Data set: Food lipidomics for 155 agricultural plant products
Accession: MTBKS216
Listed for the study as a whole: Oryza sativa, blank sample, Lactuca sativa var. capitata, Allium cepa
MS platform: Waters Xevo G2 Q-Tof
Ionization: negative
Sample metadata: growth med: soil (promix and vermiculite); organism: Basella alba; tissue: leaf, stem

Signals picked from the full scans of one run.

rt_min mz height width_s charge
0.99 320.717 2.7e2 2 -
1.01 162.838 3.5e2 4 -
1.02 123.057 2.3e2 3 -
1.02 106.039 2.2e2 2 -
1.02 255.824 6.4e2 10 -
1.02 160.844 4.4e2 2 -
1.03 305.937 2.7e2 3 -
1.03 142.885 2.5e2 11 -
1.03 263.894 2.5e2 2 -
1.04 125.874 2.5e2 4 -
1.04 341.052 2.4e2 2 -
1.04 197.808 6.2e2 6 -
1.05 257.816 3.8e2 2 -
1.06 221.841 7.5e2 2 -
1.06 322.713 3.5e2 3 -
1.06 195.811 7.0e2 13 -
1.06 320.716 4.7e2 6 -
1.07 297.151 2.7e2 3 -
1.07 137.010 4.5e2 2 -
1.07 299.866 3.1e2 2 -
1.07 299.860 3.7e2 3 -
1.07 210.950 2.6e2 5 -
1.07 116.930 2.1e2 4 -
1.08 160.841 4.3e2 2 -
1.09 199.808 3.2e2 3 -
1.10 125.875 2.7e2 3 -
1.10 180.837 6.2e2 7 -
1.10 144.881 2.6e2 3 -
1.10 164.838 2.1e2 1 -
1.11 299.869 3.9e2 2 -
1.12 322.716 4.3e2 5 -
1.12 187.864 3.6e2 3 -
1.12 160.845 3.1e2 1 -
1.12 142.881 2.2e2 1 -
1.12 158.978 4.5e2 1 -
1.12 118.924 4.6e2 1 -
1.12 210.953 2.2e2 3 -
1.13 257.819 4.2e2 2 -
1.13 259.820 2.2e2 3 -
1.14 263.887 2.8e2 3 -
